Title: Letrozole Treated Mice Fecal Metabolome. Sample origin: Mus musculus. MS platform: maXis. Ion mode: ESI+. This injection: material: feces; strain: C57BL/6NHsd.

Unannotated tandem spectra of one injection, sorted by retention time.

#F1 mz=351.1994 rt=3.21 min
<pre>
162.0511 | 1000
114.0331 | 242
146.0552 | 233
160.0387 | 227
123.0512 | 183
149.0454 | 180
86.0903 | 162
110.0699 | 142
115.0369 | 136
220.0245 | 129
130.0585 | 128
184.0000 | 126
285.1344 | 126
190.1167 | 120
266.0336 | 114
142.0720 | 104
245.0915 | 102
267.1165 | 99
187.0333 | 97
159.0886 | 96
95.0577 | 95
134.0567 | 95
</pre>

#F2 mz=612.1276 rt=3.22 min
<pre>
421.0692 | 1000
266.0320 | 702
248.0232 | 402
439.0806 | 388
422.0717 | 241
284.0418 | 223
230.0075 | 216
421.1862 | 124
440.0838 | 96
365.1350 | 93
423.0778 | 93
285.0494 | 67
297.1266 | 64
337.1027 | 62
146.0565 | 59
424.1596 | 55
295.1178 | 53
609.2840 | 49
595.3019 | 48
116.0661 | 47
421.2555 | 44
181.0785 | 42
</pre>

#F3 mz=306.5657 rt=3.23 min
<pre>
146.0561 | 1000
266.0309 | 500
238.0359 | 417
248.0187 | 269
230.0082 | 239
240.0525 | 156
284.0385 | 144
267.0324 | 139
239.0376 | 135
222.0407 | 111
174.0487 | 107
132.0402 | 79
128.0433 | 79
220.0224 | 59
186.0190 | 58
112.0711 | 56
257.0465 | 53
120.0740 | 52
209.1287 | 51
208.1166 | 51
176.1026 | 43
186.0646 | 43
</pre>

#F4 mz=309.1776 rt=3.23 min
<pre>
146.0568 | 1000
238.0358 | 598
220.0235 | 472
128.0444 | 367
202.0129 | 303
240.0542 | 251
147.0612 | 177
239.0475 | 174
221.0315 | 169
184.0046 | 161
248.0221 | 141
209.1254 | 140
266.0302 | 94
174.0558 | 93
222.0394 | 93
165.0878 | 91
240.0320 | 87
132.0402 | 86
267.0474 | 85
256.0457 | 85
239.0924 | 84
145.0981 | 74
</pre>

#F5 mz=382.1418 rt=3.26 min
<pre>
146.0562 | 1000
147.0598 | 142
174.0529 | 111
266.0269 | 111
118.0630 | 91
192.0603 | 83
110.0680 | 62
193.0975 | 62
132.0729 | 60
245.0999 | 52
238.0380 | 48
144.0828 | 47
312.1701 | 46
164.0472 | 45
169.0622 | 44
317.9977 | 44
201.1232 | 42
336.1936 | 42
259.0667 | 42
271.0372 | 41
175.0562 | 40
107.0460 | 40
</pre>

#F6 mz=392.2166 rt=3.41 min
<pre>
199.1403 | 1000
98.0920 | 321
120.0740 | 211
149.0179 | 207
171.1460 | 205
200.1484 | 195
204.1114 | 164
119.0621 | 136
86.0897 | 122
147.0688 | 121
249.1114 | 117
130.0579 | 113
96.0863 | 110
248.1359 | 110
131.0790 | 109
88.0726 | 108
328.0444 | 108
199.1168 | 104
142.1206 | 102
260.1346 | 102
166.0770 | 102
213.0311 | 101
</pre>

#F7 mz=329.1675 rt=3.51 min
<pre>
149.0560 | 1000
105.0277 | 680
152.0722 | 128
153.0671 | 47
138.0502 | 47
155.0550 | 46
179.0001 | 46
149.1177 | 41
250.0981 | 41
116.0673 | 38
147.1116 | 38
189.1261 | 38
274.2328 | 38
292.0427 | 38
160.0991 | 36
77.0339 | 36
221.0514 | 36
135.0766 | 34
150.0959 | 34
161.0602 | 34
199.0117 | 34
209.0431 | 34
</pre>

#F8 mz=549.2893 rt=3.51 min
<pre>
223.1428 | 1000
337.1028 | 548
251.1356 | 380
263.1316 | 257
224.1411 | 153
120.0775 | 150
259.1625 | 132
338.1039 | 129
116.0657 | 111
335.1131 | 102
339.1059 | 98
303.0606 | 94
350.1746 | 91
274.1208 | 88
398.2186 | 84
181.0950 | 80
302.1142 | 79
155.0778 | 77
175.0815 | 75
297.1283 | 72
287.1551 | 72
130.0914 | 67
</pre>

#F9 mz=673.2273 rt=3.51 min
<pre>
163.0707 | 1000
357.1422 | 565
313.1290 | 343
149.0568 | 285
365.1347 | 253
279.1306 | 184
566.1070 | 151
478.2101 | 136
343.1576 | 131
591.2599 | 125
213.1219 | 122
477.2000 | 121
191.1163 | 117
263.1307 | 113
449.1905 | 110
196.1333 | 103
204.1087 | 102
361.1604 | 102
362.0881 | 101
315.1384 | 99
337.1070 | 99
385.0457 | 95
</pre>

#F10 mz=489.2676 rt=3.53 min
<pre>
199.1418 | 1000
227.1363 | 469
171.1463 | 262
263.1351 | 241
120.0770 | 224
98.0924 | 172
200.1436 | 167
116.0670 | 125
260.1204 | 109
261.1157 | 105
208.1095 | 100
377.1734 | 92
299.0059 | 84
465.2315 | 79
341.1271 | 76
235.1272 | 76
269.1309 | 75
390.1850 | 74
391.2203 | 74
225.0979 | 73
231.0847 | 73
339.0699 | 72
</pre>

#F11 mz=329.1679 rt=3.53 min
<pre>
149.0554 | 1000
105.0289 | 550
152.0668 | 155
327.1797 | 57
185.0742 | 55
172.0808 | 47
112.0450 | 42
275.1194 | 40
249.0822 | 37
221.1718 | 35
268.0787 | 34
173.1066 | 33
153.1174 | 33
108.0506 | 32
140.0650 | 31
223.0251 | 30
159.1111 | 30
94.0596 | 30
112.0792 | 30
204.1689 | 29
271.1183 | 29
153.0596 | 29
</pre>

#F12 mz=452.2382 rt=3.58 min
<pre>
146.0769 | 1000
100.0706 | 675
194.1225 | 150
223.0859 | 149
239.1660 | 143
241.1530 | 135
147.0809 | 130
295.1085 | 122
280.1509 | 120
284.9957 | 111
259.1549 | 108
245.1039 | 105
184.0734 | 99
164.0682 | 99
248.1628 | 99
273.1180 | 96
240.0539 | 95
292.1505 | 94
213.1568 | 93
126.1235 | 92
334.2443 | 92
294.2104 | 90
</pre>

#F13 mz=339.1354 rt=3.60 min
<pre>
337.1020 | 1000
245.1055 | 156
208.0459 | 136
105.0294 | 122
163.0702 | 106
235.1308 | 90
168.1394 | 81
208.0898 | 81
278.1075 | 79
188.0580 | 75
194.0649 | 75
125.0563 | 74
263.0738 | 71
150.0878 | 70
191.0661 | 69
255.2110 | 69
149.0702 | 68
254.0992 | 68
119.0422 | 68
133.0934 | 67
149.0515 | 66
233.1177 | 66
</pre>

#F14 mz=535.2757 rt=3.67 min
<pre>
245.1458 | 1000
263.1381 | 349
273.1411 | 329
120.0755 | 326
116.0662 | 280
132.0606 | 278
225.1555 | 194
253.1514 | 87
246.1520 | 87
226.1592 | 78
337.1018 | 70
264.1411 | 66
227.1377 | 59
121.0789 | 53
86.0901 | 51
340.1930 | 48
229.1549 | 40
130.0813 | 36
86.0547 | 35
305.1156 | 32
133.0643 | 26
247.1530 | 25
</pre>

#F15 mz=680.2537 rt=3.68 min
<pre>
365.1335 | 1000
337.1023 | 417
366.1376 | 222
338.1078 | 144
339.1060 | 25
367.1408 | 20
199.1075 | 12
</pre>

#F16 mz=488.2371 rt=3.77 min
<pre>
166.0470 | 1000
138.0487 | 231
166.0773 | 168
181.0901 | 129
137.0558 | 122
429.1573 | 93
120.0788 | 92
242.1531 | 92
187.1463 | 89
149.0571 | 87
139.0344 | 85
168.1335 | 85
176.1030 | 85
295.1619 | 81
365.0565 | 81
445.2335 | 81
153.0010 | 81
199.0640 | 80
206.0588 | 79
156.0651 | 78
294.1282 | 76
171.1401 | 75
</pre>

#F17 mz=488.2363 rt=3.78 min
<pre>
166.0470 | 1000
126.0499 | 271
138.0505 | 262
120.0764 | 229
295.1643 | 204
192.0643 | 121
209.1326 | 112
148.0349 | 109
108.0369 | 103
141.1003 | 88
373.1292 | 85
206.0761 | 77
173.0731 | 77
296.1685 | 77
306.1325 | 76
114.0486 | 74
341.1668 | 73
115.0938 | 71
392.2900 | 71
247.0565 | 66
210.0794 | 64
213.1272 | 64
</pre>

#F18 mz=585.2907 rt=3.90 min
<pre>
166.0454 | 1000
585.2916 | 373
295.1663 | 244
138.0517 | 214
541.2655 | 140
542.2710 | 118
122.0534 | 107
120.0771 | 101
337.1006 | 90
269.1277 | 89
232.1360 | 75
213.1232 | 67
296.1630 | 67
148.0365 | 66
257.0954 | 64
323.1554 | 55
181.0948 | 54
276.1681 | 53
424.1505 | 52
469.2406 | 51
227.0999 | 50
298.1772 | 50
</pre>

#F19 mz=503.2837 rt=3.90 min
<pre>
213.1557 | 1000
263.1328 | 226
241.1545 | 212
120.0762 | 194
169.1276 | 177
110.0675 | 125
116.0668 | 121
107.0395 | 86
112.1047 | 80
196.0550 | 72
265.1506 | 71
214.1624 | 69
281.1219 | 63
211.1084 | 61
373.1005 | 57
315.1553 | 56
296.0585 | 53
203.0423 | 52
342.1613 | 51
331.0745 | 50
197.1247 | 47
313.1025 | 45
</pre>

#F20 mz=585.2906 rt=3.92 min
<pre>
166.0466 | 1000
585.2872 | 269
295.1618 | 230
138.0522 | 154
122.0558 | 135
167.0472 | 92
116.0647 | 87
120.0790 | 66
263.1338 | 66
126.0499 | 58
148.0357 | 51
233.1568 | 47
205.0927 | 45
145.1065 | 44
277.1518 | 43
170.1174 | 42
296.1617 | 41
329.1326 | 40
541.2629 | 40
165.0636 | 38
251.1337 | 37
325.1594 | 36
</pre>

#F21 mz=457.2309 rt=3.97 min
<pre>
206.1127 | 1000
126.0865 | 389
309.1768 | 365
107.0479 | 214
292.1698 | 123
292.1467 | 117
207.1185 | 110
144.0977 | 106
310.1880 | 101
168.0958 | 91
399.0746 | 84
227.1338 | 80
428.1545 | 72
289.0893 | 68
204.0174 | 67
293.1598 | 67
396.0681 | 67
149.0554 | 66
263.0759 | 66
138.0410 | 66
311.0643 | 63
293.0771 | 63
</pre>

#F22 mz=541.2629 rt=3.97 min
<pre>
251.1354 | 1000
541.2654 | 586
166.0466 | 364
233.1273 | 228
177.0562 | 208
144.0969 | 198
120.0392 | 195
274.1219 | 177
297.1390 | 171
188.1391 | 169
273.1227 | 168
252.1669 | 161
285.1342 | 142
180.0994 | 131
169.0594 | 122
348.1385 | 119
226.1225 | 112
252.1316 | 109
217.1279 | 104
147.1114 | 103
209.1299 | 102
396.1544 | 102
</pre>

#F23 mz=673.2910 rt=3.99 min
<pre>
673.2874 | 1000
163.0712 | 798
344.1705 | 438
469.2568 | 198
343.1557 | 197
164.0781 | 196
149.0553 | 181
548.2136 | 153
345.1684 | 122
323.1489 | 95
315.1212 | 80
263.1357 | 76
282.1395 | 71
671.3372 | 69
549.1948 | 66
468.2413 | 63
365.1331 | 62
671.2657 | 61
337.1052 | 58
614.2690 | 58
392.2693 | 56
430.2342 | 56
</pre>

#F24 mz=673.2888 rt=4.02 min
<pre>
163.0703 | 1000
673.2868 | 400
343.1516 | 226
337.1033 | 210
149.0575 | 170
344.1687 | 166
333.1744 | 146
164.0752 | 144
120.0761 | 140
180.0995 | 133
385.2107 | 117
476.8250 | 100
396.2195 | 99
359.1774 | 95
504.3068 | 92
469.2624 | 88
382.1045 | 88
263.1767 | 87
276.1375 | 86
177.0584 | 78
394.1731 | 78
332.1519 | 78
</pre>

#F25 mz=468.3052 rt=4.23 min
<pre>
110.0673 | 1000
156.0724 | 982
345.1770 | 417
468.3062 | 388
95.0542 | 175
448.3413 | 143
116.0674 | 131
184.0707 | 131
331.1301 | 127
168.0636 | 121
404.2892 | 115
251.0556 | 114
344.1662 | 113
130.0468 | 110
293.1031 | 108
411.1364 | 103
95.0812 | 102
285.1209 | 102
461.1995 | 101
96.0671 | 100
289.1798 | 100
318.8431 | 100
</pre>

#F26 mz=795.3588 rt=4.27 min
<pre>
559.2062 | 1000
295.0574 | 490
560.2142 | 486
411.1512 | 296
795.3588 | 191
531.2099 | 158
394.1208 | 133
449.1698 | 124
484.2395 | 98
395.1260 | 89
412.1540 | 89
325.2206 | 77
220.1285 | 76
337.1165 | 74
609.1957 | 71
445.1590 | 71
532.2094 | 69
631.1707 | 66
296.0657 | 66
164.9216 | 65
497.7104 | 63
611.0715 | 62
</pre>

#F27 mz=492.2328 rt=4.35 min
<pre>
120.0760 | 1000
116.0666 | 284
184.0949 | 156
184.0668 | 127
303.1643 | 123
202.0793 | 121
261.1599 | 106
303.0909 | 106
233.1628 | 106
130.0446 | 100
362.1512 | 96
324.1202 | 95
191.1067 | 94
317.0907 | 94
433.1580 | 93
449.1576 | 93
373.2044 | 92
247.0806 | 90
285.0636 | 88
343.0886 | 88
429.2573 | 88
133.0305 | 87
</pre>

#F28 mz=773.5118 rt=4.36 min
<pre>
463.1833 | 1000
773.5136 | 493
433.1722 | 82
464.1842 | 72
428.2830 | 59
459.1956 | 57
157.0936 | 54
263.1352 | 52
350.0651 | 52
231.2041 | 49
118.1177 | 48
457.2949 | 48
365.1330 | 41
387.2156 | 40
116.0669 | 38
656.3882 | 35
756.4927 | 35
197.0800 | 34
461.2551 | 34
584.2499 | 34
299.1642 | 34
369.1315 | 34
</pre>

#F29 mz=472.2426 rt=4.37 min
<pre>
180.0979 | 1000
347.1567 | 158
181.1022 | 117
303.1645 | 110
124.0712 | 99
348.1615 | 51
168.0601 | 43
269.1864 | 36
110.0682 | 30
342.1833 | 29
182.1060 | 27
84.0405 | 26
137.0424 | 24
258.1106 | 24
287.1459 | 24
143.0788 | 23
304.1665 | 23
86.0933 | 23
224.0677 | 22
469.2988 | 22
248.1501 | 22
250.0760 | 22
</pre>

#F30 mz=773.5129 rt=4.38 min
<pre>
463.1804 | 1000
773.5102 | 170
464.1821 | 106
400.1897 | 46
213.1203 | 42
463.2784 | 41
337.1073 | 34
201.0860 | 34
300.2272 | 33
349.2045 | 31
137.0621 | 28
177.0448 | 28
370.2228 | 28
180.1041 | 28
420.7212 | 27
448.1696 | 27
469.6742 | 27
666.2803 | 27
457.2525 | 27
549.6932 | 27
395.1708 | 25
409.2276 | 25
</pre>
